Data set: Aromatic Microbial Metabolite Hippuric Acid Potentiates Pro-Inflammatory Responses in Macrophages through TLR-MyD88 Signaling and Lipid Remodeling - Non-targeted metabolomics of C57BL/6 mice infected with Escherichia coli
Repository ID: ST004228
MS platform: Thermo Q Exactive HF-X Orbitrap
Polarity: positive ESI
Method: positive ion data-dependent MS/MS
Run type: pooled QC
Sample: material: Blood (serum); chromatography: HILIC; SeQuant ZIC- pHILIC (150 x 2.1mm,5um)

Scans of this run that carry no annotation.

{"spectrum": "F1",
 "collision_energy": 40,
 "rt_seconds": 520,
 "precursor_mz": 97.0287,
 "ms2": [[69.0337, 22], [97.0287, 100]]}

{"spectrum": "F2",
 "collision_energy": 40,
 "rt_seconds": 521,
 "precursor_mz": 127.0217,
 "ms2": [[69.0337, 16], [81.0342, 9], [109.0164, 100], [110.0073, 20]]}

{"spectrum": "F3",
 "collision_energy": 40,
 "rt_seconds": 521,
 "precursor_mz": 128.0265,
 "ms2": [[82.0651, 12], [110.0076, 100]]}

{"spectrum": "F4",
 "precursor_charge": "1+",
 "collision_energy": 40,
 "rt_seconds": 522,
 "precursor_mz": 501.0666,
 "ms2": [[108.0119, 5], [126.0223, 100], [251.0373, 41]]}

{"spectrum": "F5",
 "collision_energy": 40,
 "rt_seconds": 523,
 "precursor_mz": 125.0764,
 "ms2": [[60.0568, 8], [78.0676, 15], [98.9844, 15], [108.0118, 100]]}

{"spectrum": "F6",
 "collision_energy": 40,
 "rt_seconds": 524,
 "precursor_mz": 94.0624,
 "ms2": [[52.9112, 7], [56.5651, 8], [56.7754, 8], [67.1970, 7], [70.3296, 8], [76.2790, 9], [89.9557, 7], [94.0657, 100]]}

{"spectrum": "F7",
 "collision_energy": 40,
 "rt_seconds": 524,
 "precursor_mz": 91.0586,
 "ms2": [[65.0389, 100], [73.0845, 5], [76.9410, 6]]}

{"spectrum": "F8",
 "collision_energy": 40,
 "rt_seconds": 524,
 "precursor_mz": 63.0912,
 "ms2": [[63.0912, 100]]}

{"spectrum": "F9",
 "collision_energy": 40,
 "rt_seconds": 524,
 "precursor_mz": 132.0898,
 "ms2": [[68.0497, 4], [86.0603, 8], [87.0553, 3], [90.0552, 100]]}

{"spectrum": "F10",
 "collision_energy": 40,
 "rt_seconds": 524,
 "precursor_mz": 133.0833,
 "ms2": [[55.0416, 3], [64.0483, 3], [79.1003, 3], [87.0636, 14], [88.0590, 6], [90.0553, 59], [91.0585, 100], [133.0814, 87]]}

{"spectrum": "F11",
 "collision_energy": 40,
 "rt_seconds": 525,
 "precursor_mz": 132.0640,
 "ms2": [[86.0601, 9], [90.0552, 100]]}

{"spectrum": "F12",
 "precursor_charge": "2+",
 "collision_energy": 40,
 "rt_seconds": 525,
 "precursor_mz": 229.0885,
 "ms2": [[58.0655, 3], [60.0812, 29], [68.0497, 3], [69.0576, 5], [70.0654, 18], [100.0220, 5], [126.0250, 31], [127.0328, 100], [132.0663, 4], [152.0045, 5], [170.0751, 12], [185.0987, 52], [186.1065, 51], [229.0889, 16]]}

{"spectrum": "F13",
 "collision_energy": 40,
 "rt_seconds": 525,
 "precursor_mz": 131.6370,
 "ms2": [[86.0602, 5], [87.0555, 3], [90.0553, 100]]}

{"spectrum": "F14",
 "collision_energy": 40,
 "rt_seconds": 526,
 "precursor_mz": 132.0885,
 "ms2": [[87.0554, 5], [90.0553, 100], [114.0661, 3]]}

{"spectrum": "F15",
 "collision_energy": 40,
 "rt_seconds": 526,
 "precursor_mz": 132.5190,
 "ms2": [[86.0602, 3], [87.0557, 5], [90.0553, 100], [91.0585, 9]]}

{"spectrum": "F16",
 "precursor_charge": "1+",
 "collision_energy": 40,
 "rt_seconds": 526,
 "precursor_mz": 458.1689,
 "ms2": [[90.0553, 100], [184.0903, 3]]}

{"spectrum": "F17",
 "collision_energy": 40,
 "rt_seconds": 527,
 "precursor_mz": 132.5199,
 "ms2": [[53.0172, 7], [56.0788, 6], [90.0553, 100], [91.0584, 10]]}

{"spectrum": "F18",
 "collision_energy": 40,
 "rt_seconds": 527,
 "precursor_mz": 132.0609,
 "ms2": [[87.0558, 3], [90.0553, 100]]}

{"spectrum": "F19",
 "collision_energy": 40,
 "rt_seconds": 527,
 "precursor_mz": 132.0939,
 "ms2": [[86.0603, 3], [87.0556, 4], [90.0553, 100]]}

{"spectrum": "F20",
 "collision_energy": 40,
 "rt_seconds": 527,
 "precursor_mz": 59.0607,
 "ms2": [[59.0607, 100]]}

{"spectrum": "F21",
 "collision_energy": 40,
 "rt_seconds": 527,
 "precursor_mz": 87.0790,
 "ms2": [[69.0531, 89], [70.0655, 100]]}

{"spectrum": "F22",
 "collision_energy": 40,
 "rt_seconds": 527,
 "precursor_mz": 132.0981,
 "ms2": [[87.0555, 4], [90.0552, 100]]}

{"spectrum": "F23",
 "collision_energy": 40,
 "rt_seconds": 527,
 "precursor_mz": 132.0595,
 "ms2": [[87.0556, 4], [90.0552, 100]]}

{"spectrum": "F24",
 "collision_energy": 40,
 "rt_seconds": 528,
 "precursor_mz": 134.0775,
 "ms2": [[90.0549, 4], [91.0587, 15], [92.0595, 100], [129.1628, 4]]}

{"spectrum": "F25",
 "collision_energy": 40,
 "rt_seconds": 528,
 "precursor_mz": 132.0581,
 "ms2": [[87.0555, 5], [90.0552, 100]]}

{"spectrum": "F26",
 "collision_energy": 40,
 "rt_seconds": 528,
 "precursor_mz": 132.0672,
 "ms2": [[87.0555, 5], [90.0552, 100]]}

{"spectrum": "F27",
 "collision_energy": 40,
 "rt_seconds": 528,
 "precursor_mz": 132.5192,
 "ms2": [[87.0559, 4], [90.0553, 100], [91.0590, 4], [114.0664, 3]]}

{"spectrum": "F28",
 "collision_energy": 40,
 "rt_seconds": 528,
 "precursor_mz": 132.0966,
 "ms2": [[87.0555, 4], [90.0552, 100]]}

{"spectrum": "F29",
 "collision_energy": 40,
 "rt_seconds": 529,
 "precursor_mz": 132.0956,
 "ms2": [[87.0555, 4], [90.0553, 100]]}

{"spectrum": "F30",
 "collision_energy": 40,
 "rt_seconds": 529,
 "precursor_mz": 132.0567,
 "ms2": [[87.0556, 4], [90.0552, 100]]}

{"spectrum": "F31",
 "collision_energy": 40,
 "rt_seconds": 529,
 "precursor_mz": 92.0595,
 "ms2": [[52.8536, 9], [53.1077, 9], [62.2932, 12], [66.0422, 10], [73.0417, 9], [92.0579, 100]]}

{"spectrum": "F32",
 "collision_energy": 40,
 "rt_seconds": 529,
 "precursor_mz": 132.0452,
 "ms2": [[87.0556, 5], [90.0552, 100]]}

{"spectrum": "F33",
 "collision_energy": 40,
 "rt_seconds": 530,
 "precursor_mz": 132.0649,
 "ms2": [[87.0555, 4], [90.0552, 100]]}

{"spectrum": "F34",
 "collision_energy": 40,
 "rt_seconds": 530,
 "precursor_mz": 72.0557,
 "ms2": [[50.1900, 26], [54.3854, 27], [55.0546, 100], [57.0577, 32], [58.2560, 22], [62.1823, 23], [62.4780, 32]]}

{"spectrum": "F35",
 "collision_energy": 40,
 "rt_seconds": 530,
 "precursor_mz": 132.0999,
 "ms2": [[87.0555, 4], [90.0552, 100]]}

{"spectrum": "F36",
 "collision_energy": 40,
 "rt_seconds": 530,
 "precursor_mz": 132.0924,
 "ms2": [[87.0555, 3], [90.0552, 100]]}

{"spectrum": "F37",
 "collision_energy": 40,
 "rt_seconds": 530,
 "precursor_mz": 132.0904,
 "ms2": [[87.0555, 5], [90.0553, 100]]}

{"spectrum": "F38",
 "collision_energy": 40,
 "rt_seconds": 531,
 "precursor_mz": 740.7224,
 "ms2": [[68.8073, 31], [72.9673, 26], [304.2180, 100], [338.8024, 36]]}

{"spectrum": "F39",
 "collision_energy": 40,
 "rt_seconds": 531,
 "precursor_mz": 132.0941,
 "ms2": [[87.0555, 4], [90.0552, 100], [114.0667, 3]]}

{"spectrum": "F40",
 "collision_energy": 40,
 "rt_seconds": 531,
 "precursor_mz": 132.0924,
 "ms2": [[87.0555, 4], [90.0553, 100], [114.0667, 3]]}
